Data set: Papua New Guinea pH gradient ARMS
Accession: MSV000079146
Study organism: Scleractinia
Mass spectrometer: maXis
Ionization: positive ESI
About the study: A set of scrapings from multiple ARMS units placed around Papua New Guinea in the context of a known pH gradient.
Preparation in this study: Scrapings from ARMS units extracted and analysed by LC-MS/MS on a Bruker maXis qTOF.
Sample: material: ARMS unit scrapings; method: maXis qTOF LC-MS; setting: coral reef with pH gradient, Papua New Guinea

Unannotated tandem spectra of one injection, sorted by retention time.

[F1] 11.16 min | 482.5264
109.094 12
158.964 8
200.952 10
226.216 8
226.950 7
241.267 7
254.277 11
254.790 6
255.051 5
255.279 8
258.280 21
268.089 10
282.307 18
286.304 9
336.944 8
349.104 8
367.422 12
451.359 7
464.521 8
465.517 24
473.474 8
480.276 9
480.409 6
480.446 6
480.553 16
482.525 100

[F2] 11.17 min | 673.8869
90.976 16
106.951 15
129.987 13
137.130 14
158.965 14
200.949 65
218.913 14
226.948 72
243.013 12
261.142 12
265.958 100
305.174 15
310.909 16
328.898 18
333.953 15
334.920 13
336.919 25
336.985 14
362.921 17
392.144 14
404.910 16
430.909 24
443.906 13
462.881 18
536.444 14
606.490 14
612.509 14
614.421 15

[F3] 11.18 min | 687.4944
158.954 6
200.949 8
217.115 5
226.949 20
241.147 5
265.959 5
300.157 5
327.143 5
328.233 8
333.945 5
335.948 4
361.269 5
362.928 14
375.936 5
383.249 10
394.884 4
404.903 6
421.291 5
426.269 4
430.911 6
473.315 5
560.503 5
616.511 6
617.519 4
619.484 4
684.635 5
685.426 9
687.489 100

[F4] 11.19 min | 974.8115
160.966 11
225.072 12
226.949 91
294.930 15
362.922 54
401.935 10
404.169 13
430.911 100
448.919 11
457.230 13
498.900 80
500.916 23
540.893 11
566.884 60
567.891 15
590.381 16
598.523 12
634.871 52
635.871 12
636.876 12
695.247 11
702.864 19
767.481 11
770.975 16
840.488 11
840.863 11
906.459 12
972.772 17

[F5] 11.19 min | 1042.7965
158.961 21
176.205 18
226.947 100
242.918 17
265.959 22
352.895 19
362.922 32
430.909 31
447.141 18
472.886 19
490.854 17
497.348 17
498.894 45
498.945 20
540.869 17
566.886 65
568.885 27
600.126 19
634.878 67
635.888 20
702.854 69
703.878 19
707.750 17
770.846 56
796.783 17
835.319 16
838.832 29
968.779 17

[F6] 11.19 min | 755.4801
150.125 16
158.966 31
165.085 15
197.972 19
200.958 15
226.949 70
265.957 34
336.916 24
361.109 16
362.924 26
375.045 16
397.233 17
405.903 17
415.944 21
430.906 18
469.905 17
472.865 17
570.859 17
592.835 16
644.918 17
671.586 20
685.416 17
685.521 16
687.492 100
688.495 44
689.502 17
711.381 24
753.534 27

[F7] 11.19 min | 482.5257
129.987 8
158.962 11
162.949 10
179.059 7
197.970 6
200.944 12
207.058 8
218.919 6
225.051 7
226.937 6
230.249 8
254.277 20
256.279 9
258.274 6
282.313 8
306.992 6
330.846 9
347.203 6
362.959 7
374.228 9
387.304 6
414.260 7
441.390 7
453.200 6
464.503 9
465.489 8
480.539 8
482.525 100

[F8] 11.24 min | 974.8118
158.962 38
226.949 69
242.928 14
243.930 13
263.121 14
265.969 11
294.940 11
353.025 12
362.929 55
391.267 11
430.914 100
432.919 11
437.187 11
469.333 11
498.905 72
499.907 17
502.499 12
560.507 13
561.503 16
566.894 66
567.898 15
569.147 12
580.278 11
634.884 39
635.883 12
702.864 33
770.855 29
771.886 11

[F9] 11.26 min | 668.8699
129.989 14
158.968 29
181.952 16
222.081 18
226.951 100
227.956 15
283.252 14
327.911 13
362.926 81
394.880 15
396.863 20
397.988 13
430.917 89
432.925 14
434.897 14
436.850 15
463.869 18
498.903 34
519.314 15
560.495 28
562.472 17
566.892 17
598.511 24
601.520 13
604.501 16
634.880 21
665.529 18
666.513 16

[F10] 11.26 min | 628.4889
144.067 8
153.125 8
158.963 10
202.959 7
216.922 8
218.920 10
226.949 17
227.962 7
230.929 9
294.943 8
299.255 8
312.287 7
359.105 7
378.909 8
420.904 10
426.221 9
428.175 7
430.917 13
489.878 8
491.306 7
491.386 7
523.377 7
560.503 100
561.507 24
562.458 9
612.573 8
626.417 9
626.628 11

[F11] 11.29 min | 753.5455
129.986 21
158.963 92
216.918 22
218.918 22
226.950 100
228.951 17
265.966 22
331.193 20
362.928 40
394.298 18
406.183 19
416.890 17
465.372 19
498.896 27
509.574 19
515.911 16
540.897 16
541.971 17
555.434 16
563.045 22
608.890 16
616.526 17
651.892 16
709.373 37
712.402 16
718.790 17
750.545 16
753.548 40

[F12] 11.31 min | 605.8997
119.081 17
129.988 32
135.007 13
158.966 19
192.171 11
193.117 25
197.974 36
198.992 18
200.952 100
226.951 76
227.138 11
237.108 18
245.124 16
257.155 21
265.958 74
286.980 13
305.976 15
326.897 15
329.236 14
336.924 26
347.195 14
366.902 18
379.920 12
394.891 13
404.926 15
430.917 16
434.903 14
603.534 16

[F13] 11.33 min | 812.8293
150.126 100
158.961 15
226.949 38
229.963 16
247.106 17
265.953 14
266.984 17
270.973 14
362.928 40
378.896 17
404.912 31
406.949 18
427.196 14
430.909 17
469.928 27
472.899 30
499.889 17
514.915 15
538.935 15
540.893 34
543.231 15
605.904 20
606.892 17
609.876 22
634.894 15
666.864 16
673.887 14
676.850 16

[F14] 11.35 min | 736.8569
226.949 100
227.953 12
257.161 14
265.961 11
294.934 12
295.943 13
342.198 12
352.895 12
362.924 11
381.309 13
430.910 47
458.306 13
468.399 15
492.384 11
498.898 31
499.898 11
500.898 12
530.851 12
566.886 20
568.897 15
598.510 15
599.512 22
601.342 28
602.335 18
626.855 11
670.559 14
702.876 36
734.528 19

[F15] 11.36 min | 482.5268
98.100 26
129.988 12
158.963 14
174.015 21
174.951 12
197.974 22
198.139 18
198.975 14
200.951 15
226.251 31
226.950 17
230.247 18
230.930 14
232.062 16
251.079 16
254.280 15
258.279 20
270.308 15
282.306 14
283.312 13
362.951 12
401.263 12
413.284 13
436.487 17
465.520 11
476.045 14
480.532 17
482.530 100

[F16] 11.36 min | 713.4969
158.964 43
200.951 18
226.946 88
227.954 16
237.107 15
243.934 15
251.152 16
265.969 21
301.218 17
304.974 21
363.934 20
367.104 15
404.915 17
404.975 20
420.894 15
430.905 32
443.913 17
447.889 16
491.383 22
502.870 17
512.407 20
599.584 16
627.480 22
628.521 15
646.429 32
646.469 15
711.554 15
713.494 100

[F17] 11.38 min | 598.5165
129.990 12
151.113 12
158.962 52
159.968 16
188.038 16
200.954 13
226.949 100
227.952 14
231.090 9
264.194 11
294.935 15
312.321 13
329.091 10
352.905 15
354.878 18
357.252 10
362.925 15
430.919 19
436.205 10
465.349 18
465.384 11
491.381 10
492.392 12
558.838 9
592.736 9
596.356 16
596.633 13
598.515 79

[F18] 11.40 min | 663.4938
140.956 11
189.090 15
200.952 14
226.951 28
243.928 12
290.103 12
294.951 18
307.007 15
327.011 17
327.180 18
327.218 13
333.950 14
335.078 12
336.932 15
362.930 22
388.866 11
391.917 16
420.885 14
427.356 11
461.352 15
483.227 12
488.853 12
559.431 11
595.564 14
598.527 19
631.407 13
638.749 13
663.493 100

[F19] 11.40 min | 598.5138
129.984 7
158.964 34
185.826 6
190.966 7
200.950 9
226.948 100
228.950 6
251.129 7
265.963 6
270.962 7
284.252 7
288.168 7
294.930 12
309.208 6
311.290 7
312.319 7
336.336 7
340.334 6
362.926 27
366.916 6
379.919 6
396.889 7
411.178 7
430.913 11
442.831 8
567.376 8
596.593 12
598.517 63

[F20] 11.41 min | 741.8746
158.967 18
200.953 51
218.929 21
226.948 47
242.934 19
264.923 15
265.873 19
265.959 100
268.938 19
269.987 17
294.926 16
333.947 23
336.926 42
362.920 16
401.938 30
404.910 36
430.910 32
432.914 15
434.868 15
447.902 18
469.894 15
472.894 18
498.905 20
566.867 15
570.861 22
571.884 17
634.877 17
739.537 19

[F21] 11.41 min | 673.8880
129.986 12
158.962 11
159.963 13
174.937 12
200.951 30
221.963 14
226.948 68
228.957 14
265.959 100
266.958 21
268.955 11
268.994 13
270.979 12
302.206 12
336.927 59
347.197 11
353.822 20
362.920 15
401.938 13
430.918 11
459.891 13
460.433 13
471.046 13
472.907 13
483.428 14
502.485 15
515.901 17
535.431 11

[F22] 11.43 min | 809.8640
150.126 46
200.951 16
201.950 16
226.949 100
243.933 15
265.964 23
268.963 20
336.926 31
336.931 32
343.165 17
362.924 16
363.921 16
378.917 16
401.939 65
403.928 20
404.917 21
420.881 18
427.206 16
429.202 16
430.908 48
473.899 17
514.890 17
537.911 32
608.973 18
650.855 17
651.886 18
807.529 17
807.605 17

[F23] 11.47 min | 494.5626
158.961 16
216.922 8
226.949 12
227.203 3
227.272 3
231.047 5
242.283 12
244.167 5
263.124 10
271.975 4
308.001 7
331.180 6
354.908 9
356.255 9
380.321 3
494.561 100

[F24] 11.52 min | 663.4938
133.087 13
155.087 16
158.964 27
200.948 14
210.021 12
216.915 15
226.950 100
255.926 15
265.958 12
299.051 16
325.210 19
342.882 12
359.258 18
362.260 14
362.921 24
389.838 14
393.288 14
420.878 12
422.891 13
423.168 12
443.940 19
488.876 13
502.872 16
551.918 14
598.510 22
599.520 17
661.505 12
663.491 65

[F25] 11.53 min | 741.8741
158.958 28
200.947 49
201.958 16
226.950 100
265.962 36
266.965 18
276.930 14
285.204 12
294.950 19
336.921 68
362.921 24
366.884 13
394.884 12
401.941 44
404.914 23
420.862 12
430.970 16
431.226 20
453.073 15
470.941 12
498.896 14
514.876 14
515.888 11
539.297 13
566.900 13
570.888 12
605.514 18
738.617 15

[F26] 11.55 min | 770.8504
59.036 3
114.009 3
158.963 12
168.072 2
176.975 3
226.949 100
227.170 2
227.954 8
228.958 2
281.924 3
294.935 14
311.932 2
354.889 3
362.681 2
362.871 3
362.923 62
363.929 5
374.915 3
393.289 3
406.891 3
430.911 31
432.916 2
465.215 3
498.907 13
629.087 3
634.894 5
638.069 2
702.844 4

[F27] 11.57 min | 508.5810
90.974 4
106.952 2
107.963 5
129.985 5
151.081 7
158.963 5
168.855 4
173.079 5
200.956 6
201.956 5
226.948 7
238.946 4
243.942 3
256.300 4
261.150 6
273.192 3
301.218 5
367.905 4
384.241 5
395.293 5
437.254 5
441.293 5
451.154 7
469.329 4
502.236 3
505.564 2
506.334 3
508.580 100

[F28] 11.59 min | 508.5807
112.947 3
140.954 4
159.961 5
167.007 6
200.954 4
226.944 4
242.919 5
246.025 3
250.730 3
255.053 6
263.129 4
265.952 4
270.319 3
271.324 3
319.053 5
329.240 6
371.166 6
373.143 2
375.962 3
404.904 5
421.208 6
463.220 5
477.263 6
504.497 5
505.316 5
506.421 3
506.901 3
508.577 100

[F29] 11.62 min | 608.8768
125.051 11
135.004 12
158.963 20
159.200 10
160.970 12
200.949 100
201.952 10
226.953 33
242.929 12
265.961 10
266.742 9
266.964 10
268.937 11
270.988 11
289.222 14
327.229 12
336.932 17
353.099 14
359.312 13
362.926 20
376.956 11
381.125 10
405.431 11
430.922 11
446.881 13
448.874 10
494.788 12
606.555 16

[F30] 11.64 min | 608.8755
51.014 10
129.990 11
135.010 11
158.961 10
184.074 11
200.954 46
202.012 10
226.951 23
243.957 14
265.964 51
266.997 10
294.940 10
336.929 100
337.930 15
338.175 10
346.012 11
355.074 14
362.924 21
364.272 16
386.856 10
404.323 11
404.922 13
430.905 14
434.226 12
447.912 22
540.893 14
567.450 11
583.866 16

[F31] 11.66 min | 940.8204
90.973 9
129.986 10
158.964 17
226.949 100
227.954 13
228.955 10
242.927 10
294.938 21
333.949 9
336.927 8
362.923 11
379.922 8
430.920 23
431.930 8
477.234 8
498.905 14
531.355 11
600.811 8
634.892 16
650.873 14
666.549 9
703.877 9
749.528 9
803.791 8
838.854 7
935.507 9
937.249 8
938.620 8

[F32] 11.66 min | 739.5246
158.963 17
216.930 14
226.952 100
227.947 8
242.924 7
265.963 35
294.940 18
332.289 9
362.930 27
363.940 19
366.911 10
372.068 7
409.279 8
430.912 38
431.922 11
437.190 8
463.191 8
466.229 7
498.313 7
498.901 39
566.885 12
605.532 9
634.867 8
669.506 10
674.521 10
705.875 11
737.581 8
739.525 21

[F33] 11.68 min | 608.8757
120.986 14
158.961 33
200.949 55
226.947 36
242.921 18
250.237 17
265.955 19
268.968 13
270.964 13
299.069 12
302.282 12
336.922 100
336.975 14
362.932 11
401.914 13
401.942 19
404.919 30
405.916 16
406.959 12
441.918 14
447.899 14
472.903 31
472.965 16
540.403 15
590.593 19
606.462 13
606.510 13
607.232 12

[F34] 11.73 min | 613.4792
158.962 11
181.118 8
200.944 12
203.060 8
216.924 10
217.115 9
221.083 8
226.951 12
265.959 10
270.969 18
272.911 11
273.062 8
299.919 11
301.212 10
307.222 8
315.280 9
335.250 11
336.920 7
357.243 9
366.885 8
405.919 10
430.923 12
472.904 9
527.416 8
545.336 11
610.477 11
610.512 8
613.477 100

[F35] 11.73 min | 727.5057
158.959 22
173.075 15
226.950 37
274.162 13
294.155 14
294.939 11
318.146 30
319.148 19
336.932 16
351.224 15
362.919 20
366.885 12
401.951 17
404.916 12
430.918 12
456.295 13
466.524 13
469.931 13
472.902 13
488.863 12
498.903 19
522.267 25
524.283 15
571.882 12
641.480 14
685.433 18
686.402 22
727.503 100

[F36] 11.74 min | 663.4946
158.964 29
167.067 17
168.924 17
195.097 16
199.126 14
200.947 18
221.050 14
226.952 32
265.972 13
313.268 40
320.264 15
323.134 14
326.923 14
342.926 15
351.212 14
362.911 16
368.399 13
404.905 14
429.216 16
430.920 13
476.859 13
481.411 14
490.868 14
508.928 13
555.421 14
573.344 14
660.564 14
663.488 100

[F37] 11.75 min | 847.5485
90.979 9
158.961 10
172.958 8
226.953 54
227.954 14
228.962 9
294.961 11
309.166 9
333.943 8
352.906 9
430.911 16
472.907 9
498.898 7
502.875 8
509.880 8
523.592 7
566.896 10
593.596 8
644.606 10
695.715 9
702.878 11
779.138 9
779.487 8
779.573 100
780.567 63
781.565 31
801.552 21
813.813 11

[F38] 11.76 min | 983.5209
226.951 100
265.961 14
277.183 12
294.947 12
325.218 13
351.177 14
362.924 13
363.938 12
430.914 35
471.934 14
488.858 15
498.901 20
504.863 17
572.948 13
576.919 18
645.030 16
655.484 17
674.282 18
689.185 18
696.036 13
779.569 67
780.583 59
781.578 31
801.547 25
838.832 14
870.503 14
922.805 13
924.544 15

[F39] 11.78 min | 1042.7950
158.963 15
226.951 47
265.961 12
332.204 13
352.892 12
362.928 28
430.921 24
488.573 13
498.911 55
499.891 12
564.918 12
566.897 100
567.913 20
568.922 17
634.341 15
634.890 44
634.960 13
635.454 14
635.880 12
636.877 12
702.868 49
703.872 16
703.946 12
770.861 29
780.570 22
838.852 24
964.924 14
974.797 13

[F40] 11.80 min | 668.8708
90.979 6
158.963 18
226.949 100
228.954 7
238.145 8
242.923 7
265.952 7
294.943 7
336.927 12
362.924 40
363.918 7
395.893 12
404.925 7
430.918 32
432.934 8
433.970 6
467.380 6
498.905 17
499.921 6
566.877 17
568.883 8
600.322 6
622.401 7
624.871 7
634.835 6
665.484 7
666.566 11
667.102 6

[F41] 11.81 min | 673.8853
90.975 19
158.961 33
159.969 12
162.143 17
198.959 14
200.950 61
200.991 13
201.955 16
226.951 100
233.107 14
242.917 13
265.963 46
336.931 43
362.925 19
363.916 14
380.347 13
397.943 18
404.914 14
447.894 12
448.897 14
472.912 24
509.022 17
541.406 17
546.387 18
603.442 13
609.514 21
671.355 17
671.543 17

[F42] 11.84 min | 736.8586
158.964 23
226.948 100
242.927 13
294.939 39
294.972 11
313.172 10
362.923 46
387.177 14
430.909 25
462.877 11
463.862 11
498.901 17
516.512 10
530.331 10
542.958 10
566.885 34
601.204 10
628.402 10
630.554 10
634.867 18
634.907 16
635.868 10
666.500 10
667.520 14
668.598 10
702.863 16
734.449 11
734.681 14

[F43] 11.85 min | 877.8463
158.964 34
197.071 18
200.951 16
213.138 16
214.106 17
217.103 75
226.953 100
265.964 32
304.978 19
362.926 48
363.912 21
401.943 19
404.914 27
430.914 32
430.958 21
437.186 19
447.915 16
469.920 30
470.920 16
472.908 33
538.927 18
540.890 23
605.898 18
609.410 19
676.878 16
705.507 23
806.594 20
857.007 17

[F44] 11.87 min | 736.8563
158.961 62
226.949 100
226.992 15
326.904 13
362.922 77
363.931 12
364.933 12
365.779 13
381.291 16
395.895 16
420.881 15
429.677 12
430.915 82
431.907 13
488.867 14
498.901 31
522.582 12
532.974 19
566.899 22
602.498 14
623.081 12
634.875 24
663.857 14
665.521 12
668.392 12
702.857 27
733.522 15
734.572 12

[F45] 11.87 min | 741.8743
129.983 18
158.965 22
200.951 48
226.951 100
250.043 16
265.961 86
266.963 25
268.969 16
294.938 15
333.999 16
336.925 41
337.920 14
362.926 59
379.916 18
393.303 15
401.930 16
404.914 16
437.351 14
469.932 20
472.897 15
498.923 21
522.600 14
582.871 15
685.415 14
685.460 28
702.861 19
715.874 15
739.504 15

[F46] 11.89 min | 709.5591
158.966 11
174.946 7
226.946 16
237.111 7
242.920 7
270.991 6
297.212 9
308.908 6
336.929 12
362.931 10
364.927 7
377.233 6
395.184 7
430.912 6
439.001 7
472.922 9
498.876 8
500.896 6
607.410 9
618.405 6
640.503 6
640.569 7
642.558 10
643.586 6
663.472 7
707.126 7
707.528 6
709.560 100

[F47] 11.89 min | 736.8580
158.967 46
226.951 97
362.925 72
363.950 14
366.342 19
430.913 100
447.911 14
463.880 14
465.377 21
498.896 43
500.899 16
529.877 14
529.919 13
566.892 36
567.896 17
573.139 16
598.879 15
634.874 40
651.902 19
665.545 19
666.547 17
667.535 13
668.562 13
671.535 16
702.877 29
733.569 14
734.687 21
735.151 20

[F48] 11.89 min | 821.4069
150.136 15
155.154 16
157.112 19
158.094 19
158.965 19
162.123 16
226.953 38
242.938 16
336.926 14
430.913 24
504.904 14
540.915 13
562.511 15
566.911 14
605.898 20
615.291 16
673.878 27
684.870 16
685.435 100
685.834 23
686.438 82
701.448 15
744.896 15
753.546 50
754.549 37
755.586 16
801.589 14
809.842 14

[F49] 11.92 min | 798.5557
121.089 5
134.077 6
136.111 100
137.114 12
158.968 19
200.951 6
226.950 17
243.935 4
265.960 5
294.930 5
420.882 4
430.915 10
434.892 6
447.907 5
461.186 5
490.854 4
498.898 9
544.880 6
582.857 4
634.895 4
673.889 6
685.423 13
686.432 7
704.456 5
711.579 5
727.482 6
756.363 4
760.781 4

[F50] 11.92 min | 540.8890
129.984 12
158.962 13
160.959 14
172.120 12
197.972 22
198.993 13
200.952 100
221.964 12
226.950 24
227.946 12
229.056 16
232.206 10
242.910 12
249.050 8
259.131 9
265.963 39
269.884 13
270.980 14
276.049 12
287.318 13
302.273 16
326.145 8
327.138 18
336.926 12
337.917 9
399.858 9
469.258 12
507.775 11

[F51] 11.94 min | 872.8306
209.131 12
215.137 14
226.960 100
232.902 12
265.987 17
277.973 11
294.950 17
294.976 19
362.943 28
430.933 33
493.288 14
498.936 16
506.956 17
537.949 14
557.442 16
566.919 22
567.927 14
600.891 12
608.902 16
636.867 15
689.212 11
693.581 17
709.612 12
737.584 25
757.866 13
770.902 21
838.876 22
868.811 15
